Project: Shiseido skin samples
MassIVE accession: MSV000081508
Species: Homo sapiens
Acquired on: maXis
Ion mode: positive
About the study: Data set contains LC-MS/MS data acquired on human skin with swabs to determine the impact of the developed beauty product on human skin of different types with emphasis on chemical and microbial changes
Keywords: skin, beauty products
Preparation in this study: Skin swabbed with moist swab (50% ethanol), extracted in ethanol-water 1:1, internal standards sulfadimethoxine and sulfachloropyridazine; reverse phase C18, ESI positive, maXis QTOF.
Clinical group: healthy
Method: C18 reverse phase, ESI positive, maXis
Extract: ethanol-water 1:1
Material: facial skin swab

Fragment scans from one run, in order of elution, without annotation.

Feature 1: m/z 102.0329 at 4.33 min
mz,intensity
79.0180,650
84.9609,470
88.0249,999
91.0266,346
97.0309,411
100.0361,303

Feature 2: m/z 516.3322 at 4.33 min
mz,intensity
89.0592,228
103.0757,410
104.0756,275
131.0753,221
133.0852,828
147.0627,230
161.1059,253
174.9983,216
177.1118,340
257.0550,219
290.1716,244
362.7011,239
452.8119,241
470.4606,196
472.1272,232
480.4799,726
498.4908,476
498.9944,284
507.5033,999
508.5107,207
512.7835,228
514.3061,625

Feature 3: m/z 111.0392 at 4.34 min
mz,intensity
87.0046,495
88.0233,999
91.0256,490
97.0270,480
99.0138,509
100.0310,633
105.8591,247

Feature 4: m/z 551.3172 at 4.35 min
mz,intensity
87.0459,166
89.0625,247
90.0664,167
103.0752,545
105.0572,176
133.0872,232
134.0943,261
147.1049,281
178.1157,162
207.0574,297
233.0690,178
311.1974,153
315.1702,178
345.1042,320
375.2123,171
420.8155,225
527.3240,175
527.4684,164
528.0142,175
548.3290,198
549.3387,241
551.3218,999

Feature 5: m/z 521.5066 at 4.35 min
mz,intensity
102.0676,159
131.0628,141
189.0825,242
208.1384,150
229.9246,146
231.1194,164
333.8187,171
342.9352,155
361.9444,140
370.9967,166
424.4806,158
442.9834,181
454.9364,179
473.7923,164
498.4844,717
499.1544,200
506.8075,140
507.5042,999
508.0212,143
508.5336,164
510.5146,166
517.8165,168

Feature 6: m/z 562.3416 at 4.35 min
mz,intensity
87.0487,142
103.0747,999
117.0906,510
131.0618,136
133.0822,278
147.1014,447
161.1126,171
173.0972,126
173.1172,119
178.1166,148
207.1360,189
233.7901,212
253.1590,229
284.1416,206
312.1865,154
389.1256,120
469.2640,129
511.1262,115
536.1532,169
543.6627,126
545.0906,127
549.0383,127

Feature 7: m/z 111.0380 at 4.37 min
mz,intensity
75.0065,413
88.0225,999
90.0051,642
98.0541,459

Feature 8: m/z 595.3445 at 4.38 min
mz,intensity
89.0617,160
103.0745,135
117.0888,100
130.0597,129
221.1385,204
244.1351,87
253.0379,88
255.0740,90
310.1365,93
333.8528,132
429.2690,92
461.2560,92
492.5463,109
493.0115,96
496.9389,113
538.0081,126
556.1351,156
576.0525,113
592.3516,126
592.8626,219
593.3697,235
595.3474,999

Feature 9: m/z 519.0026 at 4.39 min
mz,intensity
133.0877,261
195.1193,263
228.9157,186
253.9052,235
276.1980,174
284.1500,265
292.9246,188
307.1515,196
323.8856,204
342.2925,196
346.9427,182
349.9811,178
367.1474,186
369.1883,176
391.7782,178
406.4219,202
406.8515,192
468.8199,210
498.5139,182
501.0422,259
507.4979,999
507.9971,243

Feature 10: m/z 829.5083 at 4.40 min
mz,intensity
209.0784,72
219.1323,39
272.2098,42
326.2025,42
359.0467,50
363.0941,42
453.3321,99
454.3704,47
462.1625,46
496.1395,36
542.7325,36
605.8956,40
623.8307,57
661.3698,41
690.2252,39
731.2493,41
748.8903,51
768.2426,37
774.1338,45
812.9907,37
827.9407,44
829.5115,999

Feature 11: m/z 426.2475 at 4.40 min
mz,intensity
89.0606,487
103.0753,999
117.0893,475
133.0831,718
147.1021,974
202.1068,449
204.1105,568
209.1283,643
216.1296,681
221.1045,787
253.1484,700
262.1227,668
307.1524,706
322.9139,475
326.8069,425
327.2346,425
333.8438,456
353.9979,418
362.8656,518
406.8562,518
408.3338,437
424.3094,768

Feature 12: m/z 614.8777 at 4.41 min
mz,intensity
104.0775,466
117.0928,838
147.1037,999
239.1382,627
265.1637,477
280.1711,577
315.0944,527
331.1530,572
337.0623,621
380.0722,560
453.3314,738
459.8194,611
460.1328,549
466.7286,755
562.3488,577
564.2448,488
588.1401,483
593.5552,488
599.2441,721
605.1693,616
608.5633,660
612.7980,466

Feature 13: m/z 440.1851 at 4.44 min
mz,intensity
121.0983,84
149.0956,95
161.1307,114
204.9978,86
214.9849,126
221.0108,71
233.0012,139
242.1591,73
251.0060,153
275.0070,104
293.0150,220
311.0265,69
349.0038,154
351.0224,74
367.0180,204
389.3219,111
409.0172,99
427.0393,76
431.1846,149
431.6950,80
432.1815,88
440.1875,999

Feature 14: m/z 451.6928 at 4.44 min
mz,intensity
121.0464,79
133.0858,118
147.1041,74
189.1580,94
214.9813,95
219.1142,82
232.9996,248
248.9951,125
273.1687,73
280.2277,78
281.9075,84
293.0187,143
318.8952,77
337.1276,82
407.3262,97
409.0196,79
431.1809,115
431.6848,81
438.8868,75
440.1896,999
440.6942,263
448.7736,87

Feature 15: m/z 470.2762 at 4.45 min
mz,intensity
89.0595,101
103.0750,279
117.0899,247
131.1065,157
133.0867,240
134.0946,104
147.1026,95
161.1130,92
162.1072,100
165.0900,174
177.1113,128
202.1114,100
209.1260,130
246.1395,100
253.1591,92
260.0145,95
402.7186,95
411.3440,110
440.1841,101
454.9666,92
467.8095,96
470.2731,999

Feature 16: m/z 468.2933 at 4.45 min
mz,intensity
89.0586,426
90.0636,345
103.0760,988
117.0910,953
118.0933,341
133.0822,506
147.1023,999
161.1205,366
162.1046,394
177.1187,510
180.1050,366
191.1275,478
223.1528,433
225.1402,454
235.1576,359
283.1671,348
289.1869,362
327.2009,338
387.2069,352
427.4914,376
429.2718,405
468.2986,834

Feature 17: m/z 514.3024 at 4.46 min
mz,intensity
103.0756,221
117.0914,80
129.0701,40
133.0849,49
147.1019,153
151.0910,40
161.1142,68
177.1113,131
253.1515,65
253.1735,40
257.1273,41
262.1216,43
316.0981,41
334.1943,42
368.8177,53
374.8443,45
375.2042,60
451.4485,41
452.8143,40
511.2893,109
511.8138,110
514.3017,999

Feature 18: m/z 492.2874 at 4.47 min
mz,intensity
89.0606,78
103.0749,448
104.0760,56
117.0902,134
133.0867,138
147.0996,127
161.1184,82
166.0925,55
219.1162,56
222.9920,56
241.9324,53
290.1725,55
398.8558,89
406.2054,67
415.9364,55
434.4663,65
451.2459,55
469.7896,54
489.2807,113
489.7893,120
490.3161,112
492.2940,999

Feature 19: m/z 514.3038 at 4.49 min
mz,intensity
89.0588,148
103.0738,380
117.0910,244
133.0847,262
148.1071,175
158.0868,92
165.1118,91
173.0900,105
177.1142,95
198.1406,98
242.9775,118
243.1514,100
253.1681,125
279.1671,93
297.2089,89
370.8794,93
419.2196,150
447.7906,112
511.2924,215
511.8051,170
512.3204,101
514.3007,999

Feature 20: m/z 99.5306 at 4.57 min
mz,intensity
79.0189,716
83.0850,683
88.5200,999

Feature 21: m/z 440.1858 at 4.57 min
mz,intensity
117.0953,330
145.1026,315
157.0079,297
191.1296,249
200.0505,297
207.0231,342
216.9924,327
217.1619,330
234.1559,252
295.8552,351
314.8342,261
340.8501,306
351.4021,318
352.1700,309
365.8035,300
387.9229,312
404.9853,312
406.8602,246
410.0181,252
431.3284,258
438.2463,300
440.1853,999

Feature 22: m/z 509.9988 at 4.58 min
mz,intensity
103.1031,193
168.1177,161
199.1202,209
221.1335,351
228.9065,133
243.1464,156
247.0880,135
266.2496,191
298.2209,170
365.3721,135
393.8222,143
433.4779,163
442.4842,133
451.4874,314
456.8212,136
485.5203,219
498.4991,660
498.9946,256
500.4931,170
507.4959,999
508.0002,150
508.0319,158

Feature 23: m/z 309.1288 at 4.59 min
mz,intensity
137.1286,56
207.9565,74
220.1302,59
223.1027,57
223.9186,48
230.9372,34
236.8694,54
263.0760,53
265.8892,102
276.8925,49
278.1425,71
293.1126,52
306.0187,77
307.2161,39
309.1302,999

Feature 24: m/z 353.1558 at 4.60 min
mz,intensity
113.0613,47
177.1046,47
202.1084,35
211.0553,59
233.0826,24
241.8606,55
267.1170,52
277.0977,69
306.2428,219
306.7324,16
316.2904,24
330.9075,52
331.1990,50
331.2634,69
337.9470,61
350.2438,34
351.0798,33
351.2646,261
353.1555,999

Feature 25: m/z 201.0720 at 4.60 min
mz,intensity
134.9975,119
162.0097,157
170.9244,140
182.9822,80
193.2209,186
201.0731,999

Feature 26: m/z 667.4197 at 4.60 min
mz,intensity
117.0898,56
133.0877,77
177.1098,56
221.1390,85
264.1690,69
265.1805,57
279.1831,57
308.9172,49
337.8157,51
360.2014,51
398.8527,44
442.7563,44
445.9099,53
475.2700,48
493.8890,45
542.3464,57
576.9361,64
578.1786,60
587.3885,50
633.5340,72
665.4158,67
667.4225,999

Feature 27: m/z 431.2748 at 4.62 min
mz,intensity
85.0656,455
103.0749,999
103.1094,482
117.0927,772
118.0839,345
131.1419,462
133.0813,827
147.1011,604
158.0904,396
175.1340,365
180.1161,345
191.1271,380
204.0889,423
205.1401,353
235.1552,690
253.1586,360
297.1346,431
335.1077,388
370.8895,360
428.4920,365
429.1478,423
429.2515,404

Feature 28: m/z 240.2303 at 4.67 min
mz,intensity
178.1102,94
194.9188,148
225.1124,176
231.9314,285
240.2327,999

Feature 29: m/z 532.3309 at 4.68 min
mz,intensity
89.0615,197
101.0604,211
103.0756,999
117.0932,416
119.0708,106
129.0889,115
133.0894,118
143.0880,186
147.0998,382
161.1162,240
177.1106,247
191.1296,279
209.1282,106
249.1436,109
253.1639,130
341.2135,169
368.2408,166
369.3793,108
507.5074,196
507.5789,119
530.2881,154
530.4670,138

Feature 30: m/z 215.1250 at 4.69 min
mz,intensity
123.0636,965
172.9401,942
174.9699,953
179.0058,999
191.0225,701

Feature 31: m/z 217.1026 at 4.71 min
mz,intensity
97.0668,178
104.0473,155
123.0750,117
164.9201,105
175.0782,76
206.9809,106
217.1023,999

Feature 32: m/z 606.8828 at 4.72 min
mz,intensity
103.0734,458
117.0919,308
118.0943,181
131.1104,163
136.0810,152
147.1013,192
148.1043,171
175.1291,125
177.1089,437
191.1293,265
205.1301,160
206.1470,152
237.1392,149
267.1789,181
271.1409,137
274.1814,143
279.1771,143
431.2559,125
540.5187,143
604.3928,152
604.9011,250
606.8846,999

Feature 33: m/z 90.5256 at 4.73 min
mz,intensity
88.0228,999
90.5252,197

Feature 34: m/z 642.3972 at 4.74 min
mz,intensity
103.0737,999
117.0889,278
131.1027,171
133.0863,367
147.1007,894
158.0914,193
161.1148,757
173.0896,185
177.1125,473
195.1068,180
205.1483,305
224.1592,177
245.9004,159
268.1799,159
282.1878,188
342.3643,162
395.7924,159
469.3484,211
582.3572,164
597.3539,161
614.3632,167
639.8860,162

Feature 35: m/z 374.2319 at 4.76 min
mz,intensity
120.0506,93
123.1154,140
145.0453,111
160.9855,185
161.9863,162
177.1618,101
223.0073,112
243.1605,160
249.2139,26
292.9040,30
293.1823,24
300.8640,96
335.9416,191
338.8768,111
341.2443,125
355.3946,116
356.8799,108
372.2508,109
372.4076,24
374.2353,999

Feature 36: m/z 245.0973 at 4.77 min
mz,intensity
205.1350,832
209.0680,884
221.0237,999
227.0392,307

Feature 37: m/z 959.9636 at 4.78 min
mz,intensity
256.1045,108
260.1220,119
275.0621,137
318.1976,141
330.1684,93
345.2312,103
353.2177,76
381.0901,103
384.0201,120
384.3050,129
516.1304,135
546.3412,79
620.0077,96
675.2123,102
675.7226,128
778.5569,97
844.5546,94
859.6899,96
876.1087,126
882.7427,85
912.6598,100
959.9623,999

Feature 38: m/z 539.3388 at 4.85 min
mz,intensity
89.0584,269
103.0758,999
117.0910,552
129.0926,164
133.0858,251
147.0998,754
161.1156,270
177.1102,432
191.1253,131
217.1465,150
221.1350,152
238.1480,155
239.1504,126
333.1845,104
382.2827,144
498.4889,289
507.5004,148
507.9926,130
510.0081,105
523.3036,131
526.9846,120
537.2903,312

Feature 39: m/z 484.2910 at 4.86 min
mz,intensity
87.0405,58
103.0754,301
117.0914,159
131.0994,54
133.0866,92
141.1041,54
147.1024,222
156.0820,54
161.1237,68
172.1076,67
177.1096,51
187.0823,54
191.1296,82
203.1296,55
245.1373,63
261.1042,60
284.0121,54
466.5692,49
481.2796,125
481.7957,97
482.2907,148
484.2948,999

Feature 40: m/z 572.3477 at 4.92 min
mz,intensity
85.0647,100
117.0905,233
131.1064,107
133.0858,365
135.1039,98
147.1028,179
148.1055,93
177.1102,204
203.1197,92
225.0773,124
231.0963,92
268.1577,93
290.8854,90
301.1561,110
313.2065,94
387.2334,109
503.5714,100
549.3154,106
569.3290,101
569.8378,219
570.3674,97
572.3458,999

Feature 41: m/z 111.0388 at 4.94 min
mz,intensity
87.0049,346
88.0233,999
92.9970,155
97.0295,293
99.0132,208
101.0701,80

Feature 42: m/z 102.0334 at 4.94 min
mz,intensity
79.0159,221
84.9581,549
88.0208,48
97.0275,999

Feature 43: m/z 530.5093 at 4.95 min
mz,intensity
103.0698,197
133.0855,163
138.0668,226
147.1022,354
165.1113,212
219.0491,207
233.0769,191
258.1519,295
277.1041,235
335.0073,222
399.8562,210
446.0981,214
454.9456,241
475.3993,190
498.5091,186
502.1076,178
507.4913,398
508.0093,310
509.4976,166
510.4947,178
519.4926,256
528.3137,999

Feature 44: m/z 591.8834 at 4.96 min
mz,intensity
112.9987,751
117.0955,999
133.1420,649
147.0994,569
201.1248,853
309.1012,591
313.1871,787
321.9215,890
375.2406,766
382.3542,671
399.8449,627
427.0717,795
437.8428,759
447.3529,744
460.9233,773
479.9939,693
483.3394,540
508.0692,831
566.5678,912
566.7828,751
574.7545,562
589.3027,686

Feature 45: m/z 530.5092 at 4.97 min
mz,intensity
87.0886,245
117.0952,292
199.0923,263
205.1471,250
249.1474,363
329.8732,274
343.1431,216
347.1153,216
349.1472,256
380.7903,237
404.4831,258
406.8200,352
467.7828,282
488.5009,243
493.3711,227
498.4977,248
499.0050,256
506.3069,256
507.4932,999
507.9157,305
507.9985,297
528.3248,527

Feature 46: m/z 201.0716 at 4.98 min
mz,intensity
176.9453,48
177.9698,157
195.0037,164
201.0742,999

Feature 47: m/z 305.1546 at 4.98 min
mz,intensity
137.0114,58
146.1017,65
151.0280,57
235.0882,57
247.1488,19
268.2591,23
287.2007,137
288.1972,22
303.1628,19
303.2900,26
305.1557,999

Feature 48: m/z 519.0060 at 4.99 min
mz,intensity
95.0090,247
133.0838,259
147.1071,226
228.9313,232
321.8577,276
321.9285,232
347.8564,238
386.4726,605
404.7631,247
421.4402,267
425.4341,311
431.4991,341
448.2752,226
451.4666,282
469.9271,276
482.2876,270
484.8719,232
507.4973,999
507.9981,658
512.8997,247
515.8082,282
516.5145,840

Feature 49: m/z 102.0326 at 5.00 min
mz,intensity
84.9617,175
90.5273,714
91.0293,257
97.0305,999
99.5308,181

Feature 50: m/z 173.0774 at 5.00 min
mz,intensity
115.9695,179
116.0277,166
127.9459,233
153.0462,32
173.0763,999

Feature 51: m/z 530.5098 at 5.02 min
mz,intensity
85.0314,427
89.0595,999
131.1099,244
133.0856,857
161.1152,389
190.0847,270
191.1244,427
193.1382,295
205.1443,231
228.1420,244
242.1553,287
271.1497,249
328.0227,231
379.9222,241
398.8510,483
423.8649,302
467.0378,231
473.2526,247
499.7814,292
507.4970,938
507.6521,292
509.2755,491

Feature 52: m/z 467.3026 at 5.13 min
mz,intensity
86.0686,311
103.0756,999
117.0911,574
131.1058,436
133.0844,527
147.1033,736
158.0889,419
159.0655,317
159.1450,300
162.1166,331
165.0994,382
202.1168,452
234.8565,358
237.1697,311
256.1693,324
279.1738,338
285.1480,338
308.9106,314
331.2286,331
338.2675,294
361.2054,658
447.8508,375

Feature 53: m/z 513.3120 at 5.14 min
mz,intensity
89.0576,327
103.0611,198
117.0862,232
131.1044,281
133.0895,221
164.1625,210
173.0982,268
190.9578,180
193.1403,165
207.1579,163
233.1738,159
253.1544,221
332.8552,189
388.8945,185
399.3001,243
413.0327,163
415.2651,200
439.3118,195
507.4989,385
507.9912,200
511.5187,174
513.3071,999

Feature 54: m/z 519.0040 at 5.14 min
mz,intensity
131.1078,137
133.0935,90
157.0847,121
255.0426,94
273.9264,117
284.1328,85
321.9183,83
324.9893,87
341.7890,107
348.9826,93
413.8535,82
433.4688,83
433.9408,111
498.4904,521
498.5669,83
499.2066,117
507.4978,999
507.9913,226
508.4919,84
510.0030,116
510.8636,92
518.9964,90

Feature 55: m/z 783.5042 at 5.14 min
mz,intensity
157.0035,40
188.1133,28
285.1184,23
285.1729,29
299.9012,31
317.0999,28
324.2172,25
336.2104,24
351.1382,28
484.1937,42
497.2614,24
559.3403,25
584.7884,40
594.7651,26
598.7022,21
602.3682,35
658.1804,23
705.4429,23
747.7381,26
780.3469,22
781.4217,21
783.5046,999

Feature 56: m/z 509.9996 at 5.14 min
mz,intensity
89.0615,332
117.0884,582
127.1084,290
133.0867,490
191.1259,350
216.1241,372
229.9216,372
248.9250,258
301.1718,264
357.1346,253
358.1910,308
407.2258,559
411.2558,264
429.2999,261
431.1787,300
441.0287,308
443.0003,250
498.4935,999
499.5017,245
507.2993,303
507.4944,807
507.9883,388

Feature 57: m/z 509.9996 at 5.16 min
mz,intensity
103.0760,484
117.0891,383
133.0831,357
135.0972,281
238.1490,215
247.9303,276
257.1153,227
321.9292,259
323.6501,266
329.1885,249
350.9778,232
376.8996,232
406.2318,320
437.7721,217
454.8477,217
457.0894,220
478.2420,215
498.4908,381
500.5134,244
505.1844,310
507.5020,999
507.9912,342

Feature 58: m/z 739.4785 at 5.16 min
mz,intensity
191.0572,29
249.1781,35
343.9361,34
373.8309,34
392.8251,36
399.2503,35
482.2747,46
527.2125,34
535.3115,37
562.8022,39
582.3167,39
643.7635,30
649.1924,64
653.7001,41
683.0204,40
712.2124,36
718.3400,30
724.1146,36
731.7946,31
736.4271,38
737.4479,36
739.4838,999

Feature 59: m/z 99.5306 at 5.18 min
mz,intensity
79.0159,211
84.9284,38
88.0225,999

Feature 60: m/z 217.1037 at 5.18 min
mz,intensity
81.0711,73
156.9727,116
180.9680,24
217.1048,999

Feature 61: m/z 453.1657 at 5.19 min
mz,intensity
87.0665,479
89.0571,449
103.0761,754
117.0889,676
119.0844,760
133.0877,999
169.0516,647
177.1176,527
189.0437,598
236.1559,527
249.1778,407
257.2081,437
290.1558,682
379.1536,455
391.2281,497
393.2265,850
414.8230,622
432.8673,509
437.1491,550
437.2088,718
442.0080,473
451.5052,688

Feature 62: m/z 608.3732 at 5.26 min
mz,intensity
103.0748,107
117.0906,88
133.0833,74
147.1031,62
161.1169,20
177.1134,32
199.0975,22
209.1297,24
216.1319,50
219.1585,23
220.1422,24
235.1480,25
257.1339,25
313.1873,18
343.2148,24
421.2951,18
523.3032,23
605.3618,70
605.4162,22
605.8909,118
606.3981,104
608.3719,999

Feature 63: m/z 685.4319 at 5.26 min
mz,intensity
103.0751,421
104.0750,224
117.0917,999
131.1066,279
132.1100,169
133.0871,385
147.1007,301
148.1058,172
161.1201,175
165.1010,279
175.1304,238
232.1407,174
307.2139,158
329.1923,164
336.2338,159
379.1848,164
424.2154,211
429.4460,170
497.4722,259
682.9142,320
683.3815,413
683.8821,221
